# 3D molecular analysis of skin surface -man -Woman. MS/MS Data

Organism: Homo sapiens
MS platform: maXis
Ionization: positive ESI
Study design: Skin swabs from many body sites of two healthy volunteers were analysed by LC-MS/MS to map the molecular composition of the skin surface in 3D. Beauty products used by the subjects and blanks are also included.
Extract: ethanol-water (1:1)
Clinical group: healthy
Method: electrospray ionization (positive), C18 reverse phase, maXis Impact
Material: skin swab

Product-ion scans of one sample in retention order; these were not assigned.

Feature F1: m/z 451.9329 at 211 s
  76.038 56
  133.088 96
  138.069 61
  178.101 56
  193.048 54
  199.123 58
  200.082 52
  221.131 54
  243.115 53
  265.173 64
  270.164 54
  312.013 61
  360.088 52
  372.885 53
  388.906 63
  396.153 53
  397.251 66
  409.909 56
  422.912 56
  450.258 61
  450.290 58
  451.937 100

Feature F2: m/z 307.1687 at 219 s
  107.050 24
  124.992 9
  133.065 11
  153.096 12
  158.075 11
  171.084 9
  173.098 11
  183.076 11
  184.117 11
  185.123 12
  186.974 11
  203.151 9
  213.130 9
  215.002 10
  243.202 10
  257.171 10
  263.087 11
  271.133 12
  284.081 10
  290.140 21
  300.182 14
  307.165 100

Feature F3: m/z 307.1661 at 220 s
  123.082 100
  135.076 77
  139.053 96
  143.090 84
  147.084 81
  161.092 84
  181.051 89
  209.154 60
  218.248 61
  225.047 70
  241.152 88
  249.141 61
  255.177 86
  260.854 81
  273.189 98
  282.814 77
  289.148 67
  290.158 93
  300.186 74
  305.125 77
  305.147 84
  305.169 96

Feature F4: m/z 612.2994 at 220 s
  133.048 67
  143.076 44
  167.075 43
  281.153 84
  284.172 66
  294.161 39
  298.155 43
  307.172 44
  361.181 40
  365.167 40
  377.175 64
  395.180 84
  416.263 38
  441.144 100
  442.156 56
  457.142 51
  477.295 40
  490.057 38
  531.464 52
  591.653 44
  604.384 40
  609.336 49

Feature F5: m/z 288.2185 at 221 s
  83.078 5
  102.049 10
  116.062 4
  127.113 7
  127.976 8
  144.106 7
  147.074 6
  169.909 9
  170.202 3
  170.928 8
  184.133 5
  194.000 9
  224.203 2
  229.142 45
  230.146 6
  244.996 7
  251.200 6
  271.160 9
  273.222 8
  283.739 5
  286.178 9
  288.218 100

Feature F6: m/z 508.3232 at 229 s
  133.105 45
  146.098 42
  155.105 46
  166.097 47
  177.113 74
  199.126 45
  243.154 43
  280.840 45
  302.279 43
  323.845 55
  353.196 53
  361.154 44
  364.779 51
  416.146 46
  502.977 47
  504.302 46
  504.928 46
  505.274 58
  505.312 100
  505.961 81
  506.154 43
  508.323 46

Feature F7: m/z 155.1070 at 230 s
  95.085 36
  104.021 28
  109.101 27
  109.120 32
  127.117 42
  153.069 19
  155.108 100

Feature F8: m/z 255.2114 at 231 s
  105.071 79
  111.078 80
  117.068 23
  129.072 64
  133.104 100
  142.080 82
  143.088 62
  144.094 68
  145.018 55
  145.104 73
  147.113 21
  160.119 62
  171.117 33
  189.160 35
  195.105 50
  197.084 55
  199.145 62
  215.198 55
  235.175 62
  239.147 65
  245.838 15
  252.311 20

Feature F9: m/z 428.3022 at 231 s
  126.058 17
  138.102 17
  143.107 15
  159.136 18
  179.091 17
  189.125 18
  211.955 16
  213.130 14
  229.138 17
  265.153 15
  275.123 15
  293.176 15
  334.163 14
  339.056 14
  341.733 23
  355.147 16
  372.758 17
  411.163 14
  412.974 22
  413.859 15
  426.303 18
  428.302 100

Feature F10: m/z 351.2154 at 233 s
  132.072 4
  141.045 4
  149.843 6
  171.188 8
  203.102 4
  233.120 6
  245.766 6
  251.162 4
  254.215 6
  257.244 6
  260.154 4
  261.176 5
  276.203 4
  290.093 3
  290.208 5
  295.183 5
  313.107 5
  326.226 4
  333.205 5
  349.101 5
  349.196 6
  351.214 100

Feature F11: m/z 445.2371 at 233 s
  91.054 21
  94.089 20
  95.050 24
  126.047 22
  129.054 24
  185.118 27
  217.142 23
  222.003 25
  247.060 23
  255.196 25
  267.195 62
  292.144 29
  334.073 32
  345.940 24
  358.105 23
  383.232 21
  395.215 22
  401.327 21
  427.241 24
  428.200 26
  443.300 24
  445.236 100

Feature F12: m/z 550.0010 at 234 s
  106.054 38
  133.082 38
  168.108 42
  177.111 100
  187.121 42
  189.084 40
  191.103 41
  286.865 55
  287.154 45
  287.179 43
  291.179 40
  309.184 40
  358.252 37
  407.210 38
  512.658 46
  526.324 46
  533.076 39
  534.888 38
  546.666 43
  547.012 48
  547.043 38
  548.313 83

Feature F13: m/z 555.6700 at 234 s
  120.086 38
  133.085 40
  157.099 38
  165.093 38
  175.095 41
  177.113 63
  199.117 40
  235.023 39
  243.146 38
  252.169 37
  256.836 52
  263.258 40
  306.177 39
  344.214 43
  358.889 46
  375.230 54
  524.190 39
  536.887 40
  553.050 43
  553.323 49
  553.362 100
  553.897 38

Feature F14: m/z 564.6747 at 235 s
  133.088 54
  146.091 42
  155.095 83
  161.843 43
  177.060 40
  177.116 43
  198.893 50
  199.127 44
  221.140 100
  243.156 40
  265.166 47
  296.148 44
  323.107 44
  324.087 46
  325.177 40
  337.208 40
  358.135 42
  395.231 56
  548.337 45
  548.570 43
  557.994 40
  563.026 44

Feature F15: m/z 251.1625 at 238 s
  133.011 11
  133.106 16
  147.031 14
  149.096 11
  158.156 7
  163.033 8
  172.963 10
  173.057 10
  176.060 16
  189.048 12
  208.093 8
  209.194 6
  232.079 14
  233.096 10
  233.147 10
  234.157 12
  235.102 13
  236.162 9
  249.107 9
  249.138 11
  249.166 11
  251.163 100

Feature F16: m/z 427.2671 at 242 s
  119.090 19
  135.004 25
  155.092 19
  159.063 19
  170.093 20
  183.100 19
  200.992 19
  226.079 17
  271.101 18
  297.183 19
  298.712 19
  308.193 20
  311.216 19
  339.203 19
  353.203 18
  368.876 27
  369.175 37
  377.121 23
  393.224 19
  396.118 22
  403.104 19
  427.262 100

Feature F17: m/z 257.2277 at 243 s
  105.069 38
  106.075 24
  126.112 19
  133.108 15
  145.102 16
  147.125 23
  149.133 33
  153.054 19
  154.186 15
  163.074 19
  172.132 19
  195.002 20
  197.115 16
  202.026 32
  213.121 15
  215.195 17
  237.148 18
  239.151 26
  240.155 19
  255.116 18
  255.158 21
  257.229 100

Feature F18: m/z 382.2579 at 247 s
  107.055 6
  117.074 5
  119.085 5
  121.098 5
  132.093 5
  133.099 5
  144.106 7
  145.071 5
  175.076 5
  194.161 4
  195.138 4
  232.164 5
  234.069 5
  283.099 6
  305.255 5
  325.712 5
  344.927 6
  346.692 5
  346.929 5
  362.157 5
  367.204 4
  382.259 100

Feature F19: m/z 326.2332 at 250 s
  137.135 16
  184.104 18
  205.115 22
  206.034 18
  209.114 15
  210.122 19
  221.094 20
  243.786 19
  250.066 17
  250.176 22
  254.208 19
  262.158 14
  265.141 26
  267.062 20
  267.111 19
  267.156 75
  273.182 17
  278.168 18
  285.280 17
  289.145 20
  324.200 34
  326.232 100

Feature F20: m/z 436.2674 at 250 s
  107.845 20
  110.074 15
  117.935 16
  159.118 16
  166.094 18
  179.081 15
  213.110 16
  226.097 16
  227.127 15
  229.129 15
  231.124 18
  231.143 23
  245.140 16
  248.215 16
  294.093 17
  366.175 20
  385.214 15
  401.215 41
  423.858 15
  434.205 23
  434.269 27
  436.272 100

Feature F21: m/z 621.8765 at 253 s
  102.065 75
  144.082 74
  146.096 69
  265.209 94
  287.179 69
  289.111 81
  320.678 88
  356.187 71
  367.922 93
  387.158 82
  403.256 82
  419.249 74
  441.266 74
  474.178 75
  517.721 71
  595.872 78
  610.107 81
  619.325 97
  619.597 82
  620.097 91
  620.354 100
  621.868 88

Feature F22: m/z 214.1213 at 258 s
  100.988 19
  110.068 25
  111.036 42
  133.085 31
  156.065 30
  159.126 20
  170.080 23
  171.980 5
  174.984 29
  175.053 13
  175.084 39
  180.115 30
  189.204 21
  195.119 13
  214.118 100

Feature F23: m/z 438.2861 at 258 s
  134.101 15
  141.090 14
  143.083 13
  147.079 17
  159.113 13
  213.130 16
  233.132 15
  247.125 12
  263.174 17
  277.866 14
  295.758 15
  325.177 17
  339.155 20
  349.008 15
  384.246 15
  405.136 13
  420.709 16
  421.236 13
  435.268 28
  436.246 20
  436.275 16
  438.283 100

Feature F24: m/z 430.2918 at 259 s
  99.042 54
  123.117 42
  142.077 48
  161.138 44
  167.106 41
  167.951 45
  172.121 49
  185.131 39
  207.107 40
  227.125 41
  227.190 57
  254.208 44
  273.225 42
  295.203 42
  343.265 40
  395.272 52
  412.279 100
  414.292 49
  415.147 43
  417.246 39
  427.986 40
  428.308 46

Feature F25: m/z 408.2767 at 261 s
  88.920 12
  129.093 11
  133.098 12
  169.082 10
  171.941 12
  179.078 9
  226.123 10
  249.150 9
  252.080 10
  255.148 14
  257.129 14
  297.221 13
  335.063 12
  347.177 9
  349.209 10
  359.141 16
  364.140 9
  371.173 10
  371.211 10
  389.157 11
  406.210 14
  408.276 100

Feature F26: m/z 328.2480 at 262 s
  96.000 7
  139.069 8
  166.985 9
  177.142 10
  183.135 9
  195.141 7
  203.130 10
  212.140 12
  227.121 9
  235.020 9
  252.191 8
  260.999 8
  267.163 10
  269.173 7
  270.185 9
  285.275 9
  286.272 8
  293.087 8
  304.039 8
  311.159 9
  318.075 9
  328.248 100

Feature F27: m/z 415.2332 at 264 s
  91.052 16
  97.104 16
  111.076 18
  119.873 19
  125.099 15
  128.113 18
  144.108 15
  175.095 17
  191.073 15
  218.086 18
  227.130 17
  279.228 48
  285.139 15
  293.861 19
  297.238 40
  353.162 24
  375.222 17
  381.229 19
  382.259 17
  401.226 16
  413.302 18
  415.233 100

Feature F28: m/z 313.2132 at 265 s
  98.099 67
  130.050 67
  138.954 61
  147.075 100
  149.060 51
  167.147 63
  184.093 66
  194.985 57
  226.091 61
  251.122 76
  253.254 67
  261.099 84
  267.202 39
  272.068 51
  275.225 54
  281.127 84
  281.227 57
  283.109 47
  285.088 57
  293.217 60
  311.228 51
  313.210 79

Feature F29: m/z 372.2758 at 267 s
  125.097 11
  132.010 14
  167.068 11
  211.061 11
  216.121 11
  219.113 10
  252.077 10
  267.157 10
  294.080 10
  314.966 13
  317.348 12
  322.077 10
  327.406 17
  328.217 10
  335.234 14
  355.252 10
  356.198 10
  361.941 10
  369.223 12
  370.257 11
  370.415 16
  372.277 100

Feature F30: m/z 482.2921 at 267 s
  89.991 18
  123.044 45
  144.075 19
  159.113 23
  177.012 20
  177.113 24
  180.059 24
  210.119 21
  238.142 30
  243.131 25
  270.799 25
  330.076 20
  349.410 20
  362.983 18
  397.208 23
  418.263 21
  459.882 21
  464.296 22
  479.297 28
  479.763 29
  480.278 20
  480.330 100

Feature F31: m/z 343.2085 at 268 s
  123.091 39
  135.078 90
  169.121 67
  173.118 74
  219.010 51
  229.078 74
  236.193 65
  243.892 69
  251.105 63
  251.149 61
  266.250 100
  267.261 61
  283.192 94
  283.327 31
  285.145 74
  287.125 86
  287.931 53
  288.097 35
  301.080 59
  307.177 92
  311.223 65
  341.257 67

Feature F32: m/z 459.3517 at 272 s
  99.046 14
  117.046 14
  133.082 12
  144.104 17
  146.108 12
  207.135 16
  213.110 14
  229.105 12
  264.098 15
  265.137 15
  271.156 17
  279.092 13
  305.672 12
  356.017 15
  356.348 17
  398.168 12
  427.224 18
  439.247 12
  442.061 14
  443.179 14
  457.337 13
  459.350 100

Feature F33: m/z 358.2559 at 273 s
  127.104 11
  153.128 11
  161.128 14
  163.086 18
  169.095 17
  204.987 20
  207.066 14
  217.960 15
  239.991 19
  251.114 15
  264.943 14
  267.072 14
  267.195 17
  285.162 16
  297.241 14
  301.148 12
  313.195 11
  319.154 14
  322.234 13
  341.262 15
  356.201 13
  358.259 100

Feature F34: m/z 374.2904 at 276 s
  145.051 6
  145.070 9
  146.052 5
  155.866 5
  162.129 5
  204.076 8
  213.982 5
  235.071 5
  253.118 6
  277.210 6
  290.056 7
  297.200 6
  298.223 5
  299.221 5
  325.116 6
  341.196 5
  348.372 6
  355.210 5
  366.712 8
  372.192 6
  372.271 9
  374.291 100

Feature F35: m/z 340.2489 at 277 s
  76.997 2
  118.069 4
  163.078 7
  163.104 5
  169.126 5
  189.062 8
  199.049 6
  221.023 4
  226.218 8
  281.177 12
  282.764 7
  283.196 8
  283.235 8
  285.148 7
  295.925 5
  300.206 3
  305.154 7
  305.188 6
  312.139 5
  323.222 7
  338.345 6
  340.247 100

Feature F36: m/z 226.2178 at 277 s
  81.026 2
  127.009 16
  135.006 19
  155.946 19
  167.173 18
  173.128 18
  179.147 27
  183.089 24
  183.966 20
  219.169 16
  224.173 24
  226.217 100

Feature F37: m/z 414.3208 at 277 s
  95.082 18
  145.101 14
  153.924 15
  173.138 13
  197.075 15
  253.124 15
  268.834 14
  269.236 21
  295.145 13
  327.175 13
  335.241 20
  337.248 14
  361.235 15
  362.050 17
  379.268 13
  380.669 17
  387.241 15
  387.835 14
  399.244 17
  412.212 17
  412.304 27
  414.318 100

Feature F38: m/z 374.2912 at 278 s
  95.083 5
  130.951 6
  144.106 5
  162.114 6
  167.799 6
  175.113 7
  177.168 5
  187.135 7
  209.113 4
  211.124 4
  240.117 5
  265.104 5
  276.702 5
  283.175 6
  291.192 4
  298.206 5
  316.217 4
  339.004 5
  339.227 4
  357.251 5
  372.205 6
  374.290 100

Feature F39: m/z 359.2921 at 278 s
  131.006 35
  135.004 38
  148.048 38
  163.071 34
  169.087 39
  185.096 38
  203.104 67
  211.066 38
  225.238 40
  226.215 100
  226.929 37
  227.238 42
  239.886 37
  297.172 43
  298.017 43
  303.172 48
  311.159 35
  315.142 33
  337.167 32
  343.206 32
  357.054 32
  357.265 40

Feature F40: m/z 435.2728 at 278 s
  115.069 18
  117.070 17
  145.099 18
  213.932 18
  219.944 22
  223.096 20
  226.213 21
  249.313 20
  263.128 20
  299.227 19
  313.100 20
  317.882 20
  330.166 26
  359.182 18
  365.200 20
  372.977 20
  376.239 22
  401.837 18
  406.157 21
  433.217 30
  433.252 31
  435.271 100

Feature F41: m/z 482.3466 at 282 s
  99.042 25
  119.053 28
  144.101 20
  148.984 21
  176.147 24
  215.078 22
  232.940 22
  255.123 20
  281.056 33
  290.069 24
  300.130 28
  304.125 22
  342.262 26
  366.197 22
  385.237 21
  395.127 28
  410.077 23
  459.801 20
  479.340 23
  479.767 20
  480.332 57
  482.346 100

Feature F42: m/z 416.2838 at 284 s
  115.076 23
  117.068 23
  139.076 29
  151.108 23
  167.147 23
  200.124 29
  208.076 28
  212.169 24
  219.101 23
  227.131 25
  240.229 26
  256.151 26
  262.951 32
  279.195 25
  303.054 25
  303.155 24
  331.683 24
  380.288 25
  397.257 23
  399.231 31
  414.322 100
  416.281 95

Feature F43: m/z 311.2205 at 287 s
  95.037 13
  109.109 11
  122.059 16
  125.106 15
  128.986 14
  137.097 13
  171.099 12
  174.987 12
  195.013 11
  197.120 12
  219.865 15
  237.154 11
  239.190 14
  242.932 16
  245.083 16
  253.225 13
  265.221 13
  274.097 18
  309.130 18
  309.165 14
  309.246 13
  311.219 100

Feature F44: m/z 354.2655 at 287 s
  95.101 13
  109.097 14
  113.057 18
  129.059 14
  134.932 14
  144.094 16
  178.057 19
  253.140 19
  269.135 17
  289.118 18
  293.216 19
  295.194 37
  296.196 18
  300.858 16
  306.170 13
  308.074 23
  324.119 18
  334.160 17
  334.833 14
  346.140 23
  352.201 14
  354.263 100

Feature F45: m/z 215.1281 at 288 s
  105.056 45
  117.072 100
  125.987 69
  172.092 55
  182.089 52
  190.899 57
  195.146 74
  199.094 71
  201.085 76
  213.165 74

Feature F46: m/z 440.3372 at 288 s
  94.034 25
  135.071 19
  142.938 20
  144.108 20
  228.136 23
  229.017 18
  243.084 20
  243.845 19
  244.041 21
  249.150 20
  257.219 20
  277.150 24
  279.231 20
  334.680 20
  365.280 25
  369.767 28
  380.187 20
  399.256 25
  422.274 24
  437.324 20
  438.320 49
  440.336 100

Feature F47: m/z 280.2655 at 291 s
  101.948 10
  106.066 9
  107.087 12
  122.026 9
  130.912 8
  149.023 9
  155.091 9
  167.074 7
  171.985 11
  190.160 10
  216.006 7
  219.056 9
  223.086 7
  232.093 9
  248.241 10
  250.260 15
  251.249 10
  252.247 8
  260.236 8
  261.027 8
  263.160 9
  280.264 100

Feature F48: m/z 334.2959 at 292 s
  97.065 43
  110.979 35
  185.071 34
  187.099 28
  208.095 26
  226.922 25
  229.210 24
  241.899 28
  242.972 29
  243.096 33
  255.039 28
  255.087 27
  272.931 37
  285.141 30
  301.911 30
  315.103 23
  316.282 90
  317.285 28
  332.117 30
  332.272 35
  332.333 67
  334.294 100

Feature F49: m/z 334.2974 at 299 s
  98.988 8
  107.087 8
  123.119 10
  139.111 9
  167.069 8
  168.973 8
  181.139 8
  193.061 10
  204.098 11
  206.765 13
  225.151 8
  227.042 10
  233.155 9
  243.139 14
  245.011 8
  262.215 9
  268.129 8
  280.265 8
  298.088 7
  298.269 13
  316.285 32
  334.296 100

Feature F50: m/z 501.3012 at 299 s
  95.083 74
  161.969 75
  162.025 97
  191.185 74
  207.051 81
  223.092 72
  231.078 82
  264.948 79
  286.180 77
  293.130 79
  303.081 100
  325.147 86
  329.168 89
  341.268 84
  350.324 77
  364.029 72
  367.263 79
  423.283 77
  443.160 77
  468.266 75
  494.940 89
  499.342 84

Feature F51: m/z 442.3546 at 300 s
  109.100 3
  119.087 3
  248.051 4
  259.986 3
  267.175 3
  283.215 3
  286.982 4
  313.113 4
  335.207 4
  338.300 4
  346.242 4
  354.220 5
  371.210 5
  387.223 4
  387.297 4
  410.987 4
  421.822 3
  433.013 4
  439.324 4
  440.238 4
  440.330 16
  442.354 100

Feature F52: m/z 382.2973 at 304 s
  114.960 44
  135.013 40
  154.099 43
  162.068 47
  177.168 34
  201.045 43
  247.995 49
  257.078 40
  277.010 21
  278.184 33
  306.870 30
  312.227 26
  318.106 47
  321.210 48
  325.115 26
  337.028 35
  344.238 33
  362.236 41
  377.723 37
  380.198 88
  380.284 31
  382.293 100

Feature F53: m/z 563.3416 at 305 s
  126.102 11
  130.039 16
  147.110 13
  151.083 12
  183.968 14
  191.103 13
  258.036 14
  277.133 13
  278.194 13
  303.140 14
  305.160 14
  359.136 15
  373.207 13
  387.078 24
  411.353 13
  420.238 12
  487.921 13
  498.982 13
  502.871 14
  549.212 14
  561.348 21
  563.348 100

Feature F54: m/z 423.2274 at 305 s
  133.087 9
  171.141 13
  172.139 8
  199.918 8
  203.107 7
  233.165 8
  250.112 10
  253.124 8
  263.144 9
  271.159 11
  307.190 9
  329.114 7
  337.145 8
  375.190 8
  402.220 8
  407.297 9
  412.241 9
  412.732 15
  420.210 9
  421.221 8
  421.260 8
  423.229 100

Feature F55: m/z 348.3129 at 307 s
  131.001 27
  139.149 36
  161.130 27
  211.167 29
  221.046 30
  221.230 35
  226.171 29
  226.218 31
  227.207 28
  249.885 24
  252.902 36
  255.167 31
  262.051 29
  289.154 33
  291.124 26
  304.149 34
  306.159 26
  312.295 34
  320.142 31
  330.307 72
  331.304 30
  348.308 100

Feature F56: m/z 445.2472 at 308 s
  171.139 73
  172.144 75
  206.940 63
  275.155 56
  307.023 55
  307.260 59
  308.262 60
  323.234 72
  330.089 60
  340.310 63
  345.251 69
  388.116 65
  389.258 61
  417.192 55
  422.935 57
  427.239 69
  434.742 57
  434.780 68
  442.350 100
  442.729 64
  443.150 59
  443.380 59

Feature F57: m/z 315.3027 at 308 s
  105.034 22
  120.079 22
  161.130 19
  165.133 32
  191.204 24
  191.805 25
  197.153 21
  222.035 20
  228.027 24
  248.230 19
  254.250 100
  257.943 18
  268.263 22
  282.165 27
  297.216 24
  298.279 25
  299.168 20
  299.288 18
  300.274 20
  312.691 21
  313.229 22
  313.242 21

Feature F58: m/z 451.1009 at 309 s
  169.136 40
  194.121 50
  210.849 38
  226.099 53
  235.071 39
  237.037 39
  258.138 35
  261.111 45
  287.114 39
  294.205 41
  309.178 55
  338.180 42
  338.238 40
  356.167 51
  357.174 38
  394.265 35
  406.253 34
  443.181 38
  447.747 42
  449.244 38
  449.282 47
  451.098 100

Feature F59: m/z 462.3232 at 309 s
  123.081 26
  128.063 18
  130.078 44
  165.133 23
  197.044 16
  207.135 19
  213.103 20
  229.011 17
  263.127 21
  288.160 18
  350.030 19
  363.247 16
  385.248 21
  403.256 64
  404.244 36
  413.214 21
  418.274 17
  425.747 21
  426.331 22
  440.183 27
  446.283 19
  462.322 100

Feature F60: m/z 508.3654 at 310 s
  123.084 17
  133.083 17
  144.101 16
  145.048 16
  164.949 17
  171.143 14
  205.083 17
  212.146 14
  225.103 14
  252.130 17
  252.187 15
  262.209 15
  359.200 14
  361.043 18
  364.812 14
  417.176 16
  435.299 17
  505.348 15
  506.174 18
  506.368 22
  506.483 15
  508.366 100

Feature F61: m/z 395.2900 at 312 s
  110.069 14
  131.003 9
  131.067 14
  158.857 17
  171.146 17
  181.080 13
  207.141 11
  213.060 13
  232.937 13
  265.137 15
  304.997 13
  310.121 11
  337.043 11
  337.284 13
  341.239 13
  353.947 13
  375.190 15
  377.259 10
  384.198 14
  384.717 10
  393.231 13
  395.288 100

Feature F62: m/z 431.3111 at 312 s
  171.141 42
  181.126 21
  205.138 24
  215.002 31
  219.888 34
  244.986 25
  254.248 100
  255.253 29
  297.172 24
  309.210 27
  313.240 23
  314.256 24
  321.829 27
  325.133 36
  349.096 21
  370.969 22
  371.272 29
  373.253 21
  373.346 27
  395.285 31
  397.266 32
  429.225 23

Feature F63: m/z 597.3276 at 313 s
  127.110 36
  187.107 37
  193.122 31
  206.131 39
  213.045 32
  251.130 43
  263.128 31
  321.176 37
  322.694 34
  362.868 44
  372.223 35
  391.283 39
  399.291 50
  436.233 32
  509.268 33
  534.278 32
  555.203 42
  575.784 42
  589.827 32
  594.297 34
  595.336 95
  597.327 100
